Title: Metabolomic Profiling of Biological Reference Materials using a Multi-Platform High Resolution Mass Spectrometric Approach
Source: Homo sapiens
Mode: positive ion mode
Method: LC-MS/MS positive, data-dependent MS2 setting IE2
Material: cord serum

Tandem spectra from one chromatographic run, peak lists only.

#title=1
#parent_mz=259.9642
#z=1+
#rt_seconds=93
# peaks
79.9030: 37
80.9480: 63
95.0199: 38
98.0211: 39
104.1067: 435
106.0238: 61
106.1111: 49
124.9373: 44
128.0311: 87
134.0189: 302
140.0317: 72
143.0310: 116
167.9795: 605
185.9905: 69
198.9739: 999
199.9901: 641
201.9322: 50
216.9841: 89
242.0621: 130
END

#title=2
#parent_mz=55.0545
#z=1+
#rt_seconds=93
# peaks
51.0233: 16
53.0025: 165
53.0389: 366
55.0545: 999
END

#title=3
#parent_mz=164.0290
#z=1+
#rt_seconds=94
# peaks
62.9819: 501
120.0030: 999
164.0292: 652
END

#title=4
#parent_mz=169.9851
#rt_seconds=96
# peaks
124.0869: 91
152.0316: 999
169.9855: 367
END

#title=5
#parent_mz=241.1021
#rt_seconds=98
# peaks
62.9818: 199
70.0288: 34
104.1065: 99
104.9921: 171
120.9872: 211
126.0218: 66
131.0078: 32
132.9870: 67
133.0234: 49
135.0027: 49
144.9871: 999
156.9870: 275
195.0432: 97
205.0080: 280
223.0186: 338
224.0678: 62
END

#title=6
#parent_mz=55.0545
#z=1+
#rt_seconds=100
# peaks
51.0233: 14
53.0025: 170
53.0389: 392
55.0545: 999
END

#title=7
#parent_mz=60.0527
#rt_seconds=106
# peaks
54.0057: 12
60.0527: 999
END

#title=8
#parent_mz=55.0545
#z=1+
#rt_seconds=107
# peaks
51.0232: 18
53.0025: 168
53.0389: 341
55.0545: 999
END

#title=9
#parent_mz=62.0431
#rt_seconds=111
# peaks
61.9794: 32
62.0368: 613
62.0432: 999
END

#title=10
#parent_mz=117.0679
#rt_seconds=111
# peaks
70.0651: 281
71.0684: 999
END

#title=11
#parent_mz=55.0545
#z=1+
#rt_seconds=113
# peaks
51.0233: 13
53.0025: 149
53.0389: 337
55.0545: 999
END

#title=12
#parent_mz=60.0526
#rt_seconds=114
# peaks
54.0059: 10
60.0527: 999
END

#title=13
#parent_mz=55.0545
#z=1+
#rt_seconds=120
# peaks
53.0025: 152
53.0137: 19
53.0389: 329
55.0545: 999
END

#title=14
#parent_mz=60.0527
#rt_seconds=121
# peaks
54.0059: 10
60.0527: 999
END

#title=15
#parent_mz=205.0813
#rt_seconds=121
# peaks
52.0740: 73
61.0398: 63
65.0140: 76
70.0287: 555
74.0236: 287
74.8821: 66
84.0444: 276
88.0393: 105
88.0866: 145
90.0549: 896
113.0705: 64
115.0863: 124
116.0342: 92
126.0547: 73
127.0579: 139
128.0706: 142
130.0497: 260
139.0586: 88
141.1030: 83
142.0867: 176
144.0658: 200
144.1019: 74
146.0446: 280
149.0234: 229
159.0761: 999
159.1146: 134
163.0745: 152
170.0804: 478
187.0712: 103
187.1078: 237
188.0918: 100
END

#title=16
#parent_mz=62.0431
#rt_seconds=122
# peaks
62.0320: 165
62.0368: 641
62.0432: 999
62.1363: 16
END

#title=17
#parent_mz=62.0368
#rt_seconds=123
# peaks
62.0368: 709
62.0431: 999
END

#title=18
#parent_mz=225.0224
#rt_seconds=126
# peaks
60.0447: 474
97.8634: 751
171.1689: 485
207.9966: 999
END

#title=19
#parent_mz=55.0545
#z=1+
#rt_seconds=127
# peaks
51.0232: 14
53.0025: 146
53.0389: 364
55.0545: 999
END

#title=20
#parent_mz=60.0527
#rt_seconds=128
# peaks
54.0059: 12
60.0527: 999
END

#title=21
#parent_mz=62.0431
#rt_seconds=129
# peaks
62.0321: 129
62.0369: 620
62.0432: 999
END

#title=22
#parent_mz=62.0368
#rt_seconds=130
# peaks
62.0321: 163
62.0369: 599
62.0432: 999
62.0602: 172
END

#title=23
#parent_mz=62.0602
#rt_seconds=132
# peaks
62.0321: 160
62.0368: 707
62.0432: 999
62.0602: 261
END

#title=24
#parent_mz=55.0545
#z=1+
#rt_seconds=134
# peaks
53.0025: 162
53.0389: 344
55.0545: 999
END

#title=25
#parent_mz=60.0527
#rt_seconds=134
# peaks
54.0057: 6
58.0371: 6
60.0527: 999
END

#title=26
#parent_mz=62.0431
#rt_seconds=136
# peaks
58.0823: 13
62.0432: 999
END

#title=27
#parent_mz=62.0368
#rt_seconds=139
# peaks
61.9792: 19
62.0321: 178
62.0368: 752
62.0432: 999
END

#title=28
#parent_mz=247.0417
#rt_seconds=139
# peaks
63.9426: 15
91.0541: 18
111.0071: 19
132.0770: 33
187.0911: 29
190.9007: 20
219.0167: 20
237.0264: 40
247.0419: 999
END

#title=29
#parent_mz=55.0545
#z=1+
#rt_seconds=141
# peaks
51.0232: 13
53.0025: 177
53.0389: 364
55.0545: 999
END

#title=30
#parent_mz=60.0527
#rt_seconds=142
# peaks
54.0059: 7
60.0527: 999
END

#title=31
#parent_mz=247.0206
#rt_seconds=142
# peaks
229.0510: 846
233.0303: 856
235.8802: 999
237.2399: 911
END

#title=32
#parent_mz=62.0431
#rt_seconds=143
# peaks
61.9793: 62
62.0321: 158
62.0369: 574
62.0432: 999
END

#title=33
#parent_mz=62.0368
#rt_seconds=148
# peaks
61.9794: 67
62.0321: 186
62.0369: 651
62.0432: 999
END

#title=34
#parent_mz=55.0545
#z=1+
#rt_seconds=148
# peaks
51.0233: 15
53.0025: 161
53.0389: 398
55.0545: 999
END

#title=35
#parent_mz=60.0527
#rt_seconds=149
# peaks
54.0059: 10
60.0527: 999
END

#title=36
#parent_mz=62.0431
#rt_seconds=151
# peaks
56.7661: 21
57.2509: 22
62.0432: 999
END

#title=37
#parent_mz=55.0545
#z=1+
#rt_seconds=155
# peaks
53.0025: 171
53.0389: 365
55.0545: 999
END

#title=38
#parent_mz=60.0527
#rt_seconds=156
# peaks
60.0446: 310
60.0527: 999
60.0809: 386
END

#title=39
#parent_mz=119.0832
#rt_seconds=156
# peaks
55.0545: 40
56.0578: 110
72.0808: 275
73.0840: 999
90.9476: 31
END

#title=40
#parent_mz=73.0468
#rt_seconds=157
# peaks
54.0422: 34
55.0545: 519
56.0578: 999
57.0575: 64
58.0609: 209
END
